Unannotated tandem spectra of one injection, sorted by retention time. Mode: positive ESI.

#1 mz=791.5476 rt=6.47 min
#Peak m/z|RelativeIntensity
184.0737|1000
185.0770|125
605.5524|88
606.5533|670
650.5237|514
758.5657|134
759.5767|40
782.5728|60
784.5845|112

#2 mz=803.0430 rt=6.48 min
#Peak m/z|RelativeIntensity
184.0742|312
185.0804|15
478.3237|83
478.3403|24
479.3354|61
502.3388|133
504.3358|50
504.3556|61
505.3426|25
526.3276|68
553.3491|26
662.9420|10
674.9171|43
742.5608|30
744.5735|61
758.5740|20
759.5481|31
780.5626|93
782.5621|237
784.5768|184
784.6261|10
785.5842|156
785.6180|62
786.5850|125
786.6226|16
787.5563|21
791.0476|10
803.0538|1000

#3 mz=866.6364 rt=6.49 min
#Peak m/z|RelativeIntensity
184.0738|107
808.5842|1000
866.6354|169

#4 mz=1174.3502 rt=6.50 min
#Peak m/z|RelativeIntensity
184.0728|125
721.4650|32
746.5639|119
747.4865|61
758.5698|478
759.5726|94
780.5549|444
781.5474|120
782.5626|112
783.5779|37
784.5822|897
785.5751|84
806.5615|1000
807.5662|95
808.5754|108
1174.3494|373

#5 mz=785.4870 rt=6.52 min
#Peak m/z|RelativeIntensity
86.0991|36
125.0013|83
184.0745|1000
185.0773|391
783.0668|173

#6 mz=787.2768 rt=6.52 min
#Peak m/z|RelativeIntensity
184.0748|1000
185.0774|359
186.0785|212
772.5837|42
784.5833|46
785.0616|39

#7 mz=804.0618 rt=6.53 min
#Peak m/z|RelativeIntensity
184.0747|274
478.3350|34
502.3316|72
503.3288|30
504.3447|53
528.3420|24
601.5210|31
621.4909|38
662.9371|23
745.4730|54
746.5706|198
758.5726|58
782.5681|253
784.5858|595
785.5638|18
785.5961|51
804.0609|1000

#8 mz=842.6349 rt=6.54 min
#Peak m/z|RelativeIntensity
184.0747|121
784.5828|1000
842.6356|138

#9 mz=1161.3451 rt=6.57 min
#Peak m/z|RelativeIntensity
184.0740|276
623.5084|80
694.5063|57
717.5912|67
718.5513|54
718.5803|43
719.5620|43
719.5903|71
721.4786|125
731.6068|710
732.6132|401
733.5952|52
746.5473|48
746.5750|103
747.4988|74
747.5582|46
753.5911|836
754.5856|456
755.6243|40
758.5717|700
759.5821|129
772.5954|129
780.5506|520
780.5917|63
782.5714|34
784.5870|1000
785.5806|63
785.5976|147
786.5853|72
786.6169|47
796.5837|41
806.5691|610
807.5474|50
807.5718|142
808.5909|62
809.5522|91

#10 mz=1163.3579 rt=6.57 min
#Peak m/z|RelativeIntensity
184.0732|105
732.6064|30
758.5714|516
759.5718|103
784.5850|1000
785.5876|83
808.5811|48
809.5850|34

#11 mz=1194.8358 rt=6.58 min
#Peak m/z|RelativeIntensity
184.0723|104
760.5748|39
784.5826|894
785.5862|1000
786.5913|416
787.5900|100
806.5768|30
808.5671|33
808.5969|58
809.5886|52
810.5994|46
1194.8445|327

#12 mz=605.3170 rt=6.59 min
#Peak m/z|RelativeIntensity
117.0104|71
217.0169|14
347.1760|13
390.1506|18
403.2384|14
411.0531|11
427.2526|112
428.2538|329
554.3026|22
570.3330|59
575.3044|350
588.3493|56
605.3154|1000

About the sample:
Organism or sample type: Homo sapiens
Clinical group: bipolar disorder (type I)
Method: positive mode QTOF
Material: fasted plasma
Study: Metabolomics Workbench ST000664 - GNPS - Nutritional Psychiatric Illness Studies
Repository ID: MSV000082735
